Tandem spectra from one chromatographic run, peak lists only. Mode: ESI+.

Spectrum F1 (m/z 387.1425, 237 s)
105.071 9
135.046 11
145.064 7
148.074 10
151.068 9
164.924 7
165.085 6
168.917 9
169.070 10
175.876 7
178.081 9
178.118 50
178.812 6
179.127 9
189.096 8
190.245 8
192.099 8
193.110 8
194.113 10
198.847 7
202.226 6
205.101 11
205.132 100
206.136 22
209.269 5
219.176 3
223.079 9
223.141 8
226.790 10
235.104 7
280.055 8
281.115 7
297.131 14
312.137 8
359.032 7

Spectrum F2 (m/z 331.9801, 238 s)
189.068 16
203.071 12
215.072 13
216.081 29
217.087 9
218.095 28
228.079 8
231.071 9
232.074 7
233.054 8
233.083 12
244.077 32
245.084 16
246.091 54
247.096 21
248.110 20
260.069 17
261.079 19
272.072 9
274.086 100
275.088 33
276.100 31
287.057 19
288.066 11
289.074 23
290.078 8
302.082 46
303.087 13
304.097 94
305.101 21
306.077 11
316.060 13
317.067 77
318.073 29
319.073 8
330.075 26

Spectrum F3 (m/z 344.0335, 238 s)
125.060 7
130.063 2
131.073 5
135.043 4
146.058 2
148.053 3
148.076 19
149.079 4
150.068 6
153.055 2
159.069 5
160.076 2
163.062 5
164.069 2
165.090 8
174.055 5
176.070 31
177.078 27
178.084 2
192.060 2
192.102 100
193.104 9

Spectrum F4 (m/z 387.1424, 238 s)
106.073 11
106.114 11
118.049 11
130.047 7
149.025 13
150.062 10
151.075 14
163.068 13
165.085 12
174.075 13
177.946 10
178.121 26
187.894 13
189.091 13
193.127 15
196.123 12
202.207 5
205.058 11
205.128 100
205.181 15
205.840 5
206.122 9
206.141 8
216.125 8
226.886 13
236.081 13
242.070 3
252.118 10
254.094 12
275.197 6
281.115 11
288.055 12
290.902 6
297.152 10
316.059 12
347.036 12

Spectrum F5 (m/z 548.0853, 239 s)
115.958 29
142.917 29
146.018 30
160.895 16
164.819 24
178.126 16
179.116 18
205.131 100
206.120 26
206.143 18
214.085 44
224.026 7
232.096 20
244.999 14
251.077 13
253.115 25
265.978 19
324.877 16
328.190 7
332.999 17
359.160 15
366.126 20
378.058 12
384.974 25
433.957 24
444.858 13
502.789 20
532.790 11
545.284 21
545.824 19

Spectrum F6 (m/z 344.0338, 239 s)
111.983 3
118.066 3
125.059 8
130.067 2
131.073 3
134.061 2
147.070 2
148.076 25
149.075 6
153.052 6
159.067 3
160.072 4
161.083 2
163.063 6
164.102 2
165.092 6
174.053 3
176.071 47
177.078 28
178.085 3
189.022 2
192.059 2
192.102 100
193.104 13
194.103 3

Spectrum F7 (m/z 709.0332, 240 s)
129.109 43
133.085 18
144.071 7
153.909 22
175.037 31
181.106 23
192.103 28
214.084 100
232.099 28
246.069 4
277.934 23
284.842 30
323.723 4
332.846 26
347.251 4
359.232 20
365.118 31
366.130 24
366.904 20
403.159 31
404.863 27
413.895 23
417.495 16
450.839 11
478.056 23
505.135 18
508.814 9
580.717 18
584.133 23
602.721 18

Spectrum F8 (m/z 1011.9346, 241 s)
139.867 16
171.063 12
192.105 17
329.778 20
331.258 15
331.410 12
331.928 3
332.090 100
332.139 17
333.093 64
336.337 17
341.959 4
350.189 2
350.861 9
419.066 13
474.806 18
492.083 10
500.796 7
520.944 12
525.561 14
568.765 8
608.102 10
697.887 13
705.722 8
723.716 15
725.366 20
740.079 19
772.945 13
801.901 9
836.644 11
838.804 5
840.921 11

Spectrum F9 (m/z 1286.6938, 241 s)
151.959 14
214.080 100
214.852 8
215.081 20
216.239 9
224.983 24
232.095 12
305.099 12
325.222 18
366.119 15
404.066 14
410.122 21
546.819 2
587.818 21
636.307 2
655.815 11
692.801 12
748.975 25
771.866 8
786.773 11
796.140 16
811.619 10
816.036 10
904.576 19
928.151 11
943.977 13
952.950 15
975.657 7
989.726 10
992.716 18
994.245 25
1014.936 17
1121.466 8
1252.156 7
1264.745 13
1277.376 17

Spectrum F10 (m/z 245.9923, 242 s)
106.911 29
137.094 30
149.971 36
156.206 33
160.038 33
161.064 10
172.114 27
175.061 31
188.034 100
188.066 22
197.209 4
202.949 39
212.764 21
214.052 26
216.027 67
216.798 17
218.031 33
231.017 37
231.051 51

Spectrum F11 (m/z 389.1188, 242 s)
95.087 82
112.960 75
119.896 61
134.099 92
146.858 65
149.020 96
200.943 84
210.948 100
242.191 69
252.881 82
260.087 53
284.211 71
300.900 78
315.066 29
361.308 10
383.133 37
387.281 69

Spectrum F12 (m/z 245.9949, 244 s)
104.050 41
111.987 46
132.042 32
144.031 29
146.061 29
157.046 25
158.025 23
160.038 73
161.967 31
170.062 31
186.128 34
188.031 56
189.035 28
192.174 18
204.053 18
214.163 37
216.028 60
217.053 33
218.031 31
226.859 37
228.068 25
231.055 100
232.057 68

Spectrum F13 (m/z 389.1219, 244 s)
108.059 38
108.077 11
123.009 43
149.027 100
151.074 49
186.916 46
202.057 41
211.834 54
212.019 51
239.180 51
246.753 53
249.952 34
259.212 8
271.978 33
282.884 80
296.120 49
305.151 28
311.164 48
320.099 46
386.295 38
387.234 33

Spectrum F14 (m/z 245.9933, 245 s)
104.048 11
132.054 19
160.037 16
160.058 13
160.076 14
162.893 2
172.119 17
175.048 10
184.040 13
188.033 23
188.056 15
192.978 12
203.065 11
212.924 10
214.064 8
216.027 59
216.061 2
217.038 26
227.999 13
229.158 12
231.053 100
232.060 12
234.257 9

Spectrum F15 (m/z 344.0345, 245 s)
121.061 42
123.015 29
131.004 39
131.070 42
140.142 30
148.084 35
152.975 52
156.988 42
165.098 52
176.074 38
177.082 49
185.070 31
191.849 25
192.096 100
192.141 49
193.105 9
196.076 18
220.093 35
250.910 30
341.221 43

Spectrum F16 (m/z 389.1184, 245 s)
114.983 28
121.043 29
145.902 80
149.030 43
151.073 100
153.887 36
189.094 45
225.273 70
251.099 83
260.903 35
274.040 81
275.088 64
295.949 38
310.995 49
328.129 62
338.847 41
341.228 35
348.053 65
387.094 14
387.214 67
387.229 45

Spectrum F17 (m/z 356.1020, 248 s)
115.052 3
121.065 100
122.069 5
128.063 5
129.071 3
135.083 4
143.049 3
144.056 13
145.064 7
151.074 11
158.074 13
159.044 8
159.081 13
161.058 4
163.077 10
174.066 18
175.074 4
189.092 14
191.083 5
209.096 3
219.081 5
223.112 6
235.110 3
239.104 5
251.108 24
252.110 5
255.105 3
265.119 4
266.129 17
267.102 11
267.131 6
268.108 4
270.123 5
282.123 13
283.126 4
297.147 14

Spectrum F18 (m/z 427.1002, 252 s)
121.102 48
135.083 34
145.093 27
156.094 30
169.103 47
171.113 15
185.135 100
197.133 45
199.153 59
206.978 30
207.990 45
222.871 40
224.911 43
231.941 36
297.255 45
303.186 29
304.890 15
307.171 44
320.394 11
352.870 36
366.873 42

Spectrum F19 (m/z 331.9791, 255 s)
98.939 24
132.132 32
154.129 32
163.058 34
189.063 26
191.083 22
194.787 24
204.079 22
207.069 24
215.082 24
216.080 28
218.091 32
228.079 46
230.065 22
232.068 24
244.077 47
245.083 26
246.089 49
248.105 25
260.087 23
261.060 26
261.085 46
261.115 25
272.066 22
274.084 100
275.088 75
275.128 26
276.109 30
287.059 24
302.080 36
303.085 46
304.101 65
305.085 23
316.068 23
317.071 63
330.082 36

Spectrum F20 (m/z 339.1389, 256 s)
95.086 68
103.057 40
105.068 40
107.088 58
113.870 42
117.073 38
119.088 58
121.102 47
131.088 38
133.099 100
134.102 42
135.116 40
136.979 43
139.100 39
141.107 42
149.127 66
157.098 59
159.116 52
163.977 39
167.108 46
169.108 43
170.010 45
173.132 46
175.148 73
177.166 58
185.124 55
197.132 54
200.148 42
212.155 42
215.143 82
222.093 39
227.174 49
241.184 40
245.201 42
252.102 39
273.221 57

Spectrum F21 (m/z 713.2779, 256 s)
133.101 23
149.101 15
149.132 26
157.099 21
159.114 30
161.131 17
163.113 17
167.104 19
171.117 18
175.145 18
177.129 20
177.161 18
181.122 21
185.118 32
187.150 15
199.148 29
205.160 23
207.176 18
215.184 15
227.178 23
229.157 14
245.189 26
255.209 33
257.233 17
267.215 24
273.221 69
274.224 23
285.218 58
286.218 14
292.232 17
303.232 100
304.232 21
309.241 40
321.245 31
339.251 82
357.267 25

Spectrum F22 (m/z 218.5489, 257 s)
98.969 45
109.099 48
111.010 49
111.085 57
112.987 52
120.988 44
122.109 46
124.117 41
127.006 48
127.056 51
130.080 100
131.061 56
133.105 53
136.093 42
137.061 53
138.062 44
144.093 42
146.079 56
147.114 48
148.079 58
149.071 50
153.021 47
154.064 42
156.072 52
157.078 55
163.144 44
165.092 60
171.093 44
175.093 45
178.921 42
180.100 54
201.163 41
203.175 44
205.061 47
206.017 46
212.100 42

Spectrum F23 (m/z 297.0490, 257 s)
105.067 28
113.132 28
116.923 25
117.149 19
121.043 21
121.063 100
126.965 21
127.059 23
129.072 28
131.048 29
142.095 22
143.048 22
144.059 19
146.039 31
169.085 20
174.066 32
176.084 20
178.073 20
189.089 26
190.083 21
192.055 28
193.066 19
194.068 18
203.085 29
207.079 20
207.115 31
208.084 22
211.040 28
221.098 28
234.058 23
250.087 29
251.110 26
252.100 19
266.124 25
267.092 23
283.134 23

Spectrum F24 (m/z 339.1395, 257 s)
105.068 30
107.083 33
109.104 27
117.076 34
119.082 41
121.100 33
129.068 42
131.086 36
133.101 65
135.123 30
145.099 29
149.101 57
149.134 100
151.115 28
156.091 57
157.102 35
163.122 30
167.088 30
167.114 35
169.101 35
171.107 36
173.135 28
176.153 30
184.091 33
185.135 28
188.142 28
189.159 30
199.148 51
201.172 29
206.228 35
209.753 30
213.162 39
214.166 31
227.176 30
229.195 33
245.191 36

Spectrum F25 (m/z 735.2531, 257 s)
104.007 3
138.109 2
183.905 3
226.753 2
233.857 2
251.196 3
262.890 2
277.142 2
286.234 3
305.763 2
313.739 3
329.225 3
338.842 2
361.423 4
367.098 2
375.893 3
376.238 10
379.173 3
379.243 100
380.247 30
381.216 3
381.249 3
382.755 2
382.887 2
396.215 2
408.049 2
424.047 2
433.173 2
456.970 2
503.182 4
598.262 3
619.101 2
686.356 3

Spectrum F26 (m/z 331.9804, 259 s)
152.109 49
164.929 46
187.883 34
189.076 28
198.987 34
207.081 34
208.863 30
213.159 42
215.072 32
216.078 30
218.100 33
229.094 38
231.078 34
243.059 27
244.076 34
245.080 45
246.098 43
255.006 34
261.074 42
262.062 28
264.778 34
274.087 39
276.030 33
276.104 69
280.045 40
287.056 33
288.059 30
289.073 98
302.084 84
304.096 57
305.053 30
306.080 35
306.108 34
317.064 100
318.061 30
330.082 58

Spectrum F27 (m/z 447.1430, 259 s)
131.070 80
143.084 75
157.108 74
166.058 75
199.136 20
243.062 46
254.990 36
255.215 66
256.993 23
274.188 43
275.055 51
276.169 57
290.062 39
296.956 77
311.901 49
319.049 38
334.388 52
346.195 74
349.212 30
370.193 62
376.164 100
379.243 57
416.211 67

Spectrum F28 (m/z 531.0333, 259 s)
162.944 48
164.132 66
196.131 57
209.036 71
250.982 53
296.158 74
371.136 62
379.239 62
397.683 64
400.143 59
413.098 66
414.142 55
414.173 71
427.129 66
428.127 55
428.856 59
429.157 66
430.097 59
436.877 50
441.164 60
442.134 64
443.150 69
444.157 66
447.461 53
453.955 59
457.180 71
458.190 100
473.142 81
474.160 57
475.162 66
487.161 71
515.180 59
516.187 72
528.704 62
529.295 76
529.327 57

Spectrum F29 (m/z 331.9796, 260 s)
109.881 64
125.935 57
139.016 35
172.859 51
180.076 55
181.999 48
208.105 36
216.084 100
217.092 44
218.093 52
220.099 52
230.050 52
230.087 44
233.082 84
233.258 38
234.089 74
243.823 44
244.072 37
246.092 86
257.082 56
259.061 56
260.065 40
260.113 48
263.759 46
273.717 62
274.088 99
275.022 58
275.098 51
276.107 51
289.080 42
291.083 46
299.793 38
302.088 35
305.095 37
318.065 37
330.064 36

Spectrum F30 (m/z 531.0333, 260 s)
193.124 58
204.967 75
221.030 51
231.026 71
233.070 51
244.081 66
280.309 65
296.950 74
297.107 83
317.125 74
331.095 46
339.950 55
364.046 75
375.011 45
411.135 42
414.122 48
414.172 65
415.172 62
427.131 62
428.152 95
430.919 55
440.136 52
442.152 68
443.167 74
445.069 52
445.904 52
457.180 58
458.176 55
472.168 51
488.192 52
491.725 52
501.163 62
502.192 68
515.171 57
516.188 100
529.316 77

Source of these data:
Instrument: maXis
This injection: extract: methanol; method: Bruker maXis qTOF, C18, positive ESI, data-dependent MS/MS; run type: standard; material: 3-Methoxy-dictamnine-4-(2,3,4-trimethoxy)-benzoic acid
Title: Pretwick Phytochemical Library (NIH)
Accession: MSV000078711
